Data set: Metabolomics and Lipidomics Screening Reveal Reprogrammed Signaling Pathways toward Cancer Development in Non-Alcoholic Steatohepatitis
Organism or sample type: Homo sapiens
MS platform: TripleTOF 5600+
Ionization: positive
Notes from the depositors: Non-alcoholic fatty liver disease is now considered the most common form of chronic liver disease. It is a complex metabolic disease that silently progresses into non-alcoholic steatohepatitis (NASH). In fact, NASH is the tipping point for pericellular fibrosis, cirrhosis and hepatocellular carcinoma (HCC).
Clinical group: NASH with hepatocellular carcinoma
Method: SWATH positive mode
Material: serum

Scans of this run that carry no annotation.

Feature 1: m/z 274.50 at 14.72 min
149.0225:100 209.1164:46 254.2465:20 251.1254:11 150.0246:10 210.1199:9 205.0863:9 256.3008:9 153.0536:5 255.2522:5 121.0273:4 57.0698:4 235.1699:3 139.0373:3

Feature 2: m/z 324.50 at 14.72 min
279.2311:100 314.3434:32 280.2363:22 297.2405:18 312.3279:18 277.2168:14 293.2127:11 81.0683:10 243.2054:9 311.2236:9 112.8933:9 221.1186:9 157.1044:8 295.2285:8

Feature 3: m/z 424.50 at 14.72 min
387.1832:100 105.0701:75 409.1633:59 121.0655:57 388.1858:40 267.1251:34 410.1699:20 147.0655:17 129.0555:11 404.2086:10 414.3009:10 268.1278:7 281.1024:7 106.0739:6

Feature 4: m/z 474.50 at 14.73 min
341.0184:100 445.1174:81 429.0898:61 414.3036:48 450.3284:34 472.3127:31 453.2184:30 462.1545:29 446.1241:29 457.2621:25 342.0211:25 415.3147:25 221.0890:23 207.0331:22

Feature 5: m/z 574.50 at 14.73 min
303.1701:100 180.1010:53 468.2508:29 558.4222:28 304.1725:26 571.2745:20 301.1561:19 569.2895:13 564.3589:13 559.4337:12 561.2950:12 563.3380:12 469.2536:12 302.1665:11

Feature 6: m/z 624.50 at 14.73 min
610.1760:100 355.0667:87 615.3137:84 613.2968:80 329.1236:56 612.1790:54 611.1854:54 341.1245:48 616.3177:37 617.3229:36 611.2383:36 606.2939:25 601.2972:24 356.0717:23

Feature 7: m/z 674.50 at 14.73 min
254.2487:100 658.4288:89 272.2599:88 409.1667:37 657.3785:32 429.0950:32 651.3498:28 425.1369:26 660.3075:24 669.3371:24 667.2587:24 341.0184:23 657.2878:22 652.3705:21

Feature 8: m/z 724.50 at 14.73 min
409.1593:100 425.1371:80 722.4587:67 701.3860:61 703.3623:51 701.1866:49 721.3810:43 702.3343:42 705.3606:41 717.3627:35 706.3348:35 718.3832:34 715.3485:33 719.3339:31

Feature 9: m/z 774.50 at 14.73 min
409.1591:100 759.2137:37 758.2195:36 769.4794:35 760.2230:31 120.0795:30 771.9085:26 416.2144:26 136.0744:24 410.1652:24 387.1798:21 771.4351:19 766.4709:19 417.2222:19

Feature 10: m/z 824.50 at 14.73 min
425.1358:100 426.1388:30 416.2169:12 120.0802:10 427.1412:9 136.0753:8 811.3029:6 398.1867:6 810.4220:5 817.4128:5 814.5610:5 804.4063:5 815.4451:5 808.9629:4

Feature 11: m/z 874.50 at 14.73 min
416.2117:100 120.0814:92 136.0765:81 288.1541:48 270.1451:40 248.1246:37 861.4476:37 870.7578:36 867.7695:34 864.7941:34 871.6448:33 867.4617:33 574.2856:33 854.4346:32

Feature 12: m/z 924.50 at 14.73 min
416.2141:100 120.0802:83 288.1554:72 702.3419:63 136.0763:61 398.1961:38 248.1217:37 574.2869:36 919.8782:36 556.2780:35 910.5708:31 270.1448:30 922.0979:29 703.3543:29

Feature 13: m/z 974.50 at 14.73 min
416.2138:100 288.1552:68 120.0806:64 702.3445:55 136.0750:46 556.2700:38 248.1244:33 398.2063:32 970.5286:31 965.4774:30 574.2783:30 645.3130:28 966.2072:28 968.5441:27

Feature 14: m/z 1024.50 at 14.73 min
416.2127:100 288.1542:64 702.3357:64 120.0791:41 136.0749:33 556.2723:32 1017.9608:27 398.2079:27 1021.6576:27 248.1241:26 1020.8792:26 816.4184:25 270.1449:25 1015.5423:24

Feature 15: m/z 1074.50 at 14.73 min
416.2157:100 288.1563:68 702.3430:49 574.2807:30 398.2019:27 556.2718:25 120.0792:25 248.1258:23 816.4199:23 417.2156:22 136.0742:21 147.0766:19 1058.8004:19 1069.8387:19

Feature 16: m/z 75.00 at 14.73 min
59.0486:100 53.0006:32 61.0282:17 57.0593:12 69.0426:10 72.0750:7 55.0542:6 70.0651:6 51.0231:5 60.0473:5 53.0374:5 61.0796:4 71.0668:4 65.0377:3

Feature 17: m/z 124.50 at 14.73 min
118.0887:100 59.0501:61 58.0665:60 65.0391:40 73.0661:26 91.0565:24 121.0305:20 122.0982:20 108.0801:19 77.0389:16 95.0564:14 81.0691:14 109.0134:13 120.0779:12

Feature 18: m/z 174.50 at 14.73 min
158.1561:100 149.0249:86 163.0421:42 170.0978:39 135.0462:36 133.0682:31 91.0545:31 135.1078:30 165.0668:26 172.1003:25 73.0653:23 105.0692:22 162.1150:21 128.0633:21

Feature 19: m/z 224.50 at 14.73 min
205.1585:100 149.0215:100 209.1160:73 207.1559:39 165.0518:37 159.0636:36 220.1812:31 141.0012:29 91.0533:28 145.0991:27 161.0943:26 217.1047:24 175.1454:24 119.0837:23

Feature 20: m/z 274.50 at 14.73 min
149.0227:100 209.1162:40 150.0255:18 254.2456:16 251.1274:11 205.0836:8 256.2994:8 210.1197:7 153.0524:6 57.0688:4 255.2495:4 266.1514:4 201.0463:4 81.0678:3

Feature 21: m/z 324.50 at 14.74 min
279.2342:100 314.3423:42 280.2355:33 277.2191:25 312.3251:18 297.2410:15 295.2270:14 315.3461:12 275.2064:10 261.2225:10 311.2294:10 149.1330:9 309.2160:8 314.2660:8

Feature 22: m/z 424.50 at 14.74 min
387.1837:100 409.1642:75 105.0706:58 121.0655:48 388.1884:36 267.1246:32 410.1707:23 414.3005:17 147.0668:15 129.0556:10 369.1738:6 106.0743:6 122.0687:6 411.1775:6

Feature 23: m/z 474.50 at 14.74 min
341.0150:100 445.1182:70 429.0861:52 469.2415:49 446.1210:49 414.3029:38 472.3037:36 343.0126:35 430.0885:32 342.0206:32 147.0646:32 447.1173:29 450.3021:28 467.2414:27

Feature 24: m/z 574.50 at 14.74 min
303.1718:100 180.1019:42 468.2499:40 558.4201:28 304.1748:24 571.2422:14 555.2776:14 572.2873:13 557.3107:13 559.2951:12 570.2961:12 301.1590:11 363.2892:10 561.2701:10

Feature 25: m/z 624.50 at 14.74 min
615.3072:100 610.1841:93 611.1903:66 355.0696:59 612.1865:57 611.2424:48 613.3029:47 341.1280:43 602.1557:25 616.3268:24 606.3066:23 356.0723:23 607.3930:23 329.1252:22

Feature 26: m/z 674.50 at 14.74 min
254.2495:100 272.2600:87 658.4357:67 669.2573:39 659.3591:35 671.3360:32 664.4204:32 657.3592:29 663.3980:29 341.0179:27 672.3190:27 255.2526:25 651.3191:25 658.3182:24

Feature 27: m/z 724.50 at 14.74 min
425.1395:100 409.1626:98 713.3813:62 410.1647:45 706.3572:44 701.3408:43 708.4329:42 717.3398:40 720.4426:38 702.3259:37 716.2317:35 701.1939:35 702.3899:35 721.3336:31

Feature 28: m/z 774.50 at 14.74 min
409.1617:100 758.2313:56 759.2180:46 425.1410:43 760.2207:38 120.0816:27 772.4975:25 765.4426:25 757.3763:23 416.2186:23 764.4597:22 404.2021:22 770.5416:20 760.3931:20

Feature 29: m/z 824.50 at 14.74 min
425.1388:100 426.1421:25 416.2152:21 120.0821:19 136.0768:17 427.1416:12 808.1635:12 816.4091:12 288.1571:12 822.8686:11 820.5164:10 821.0090:9 809.4679:9 739.3950:8

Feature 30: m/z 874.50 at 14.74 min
120.0800:100 416.2171:93 136.0760:64 702.3378:51 871.9092:38 288.1556:37 859.6172:36 858.5850:30 248.1255:29 869.7489:29 645.3289:28 872.4641:28 574.2866:26 863.9272:26
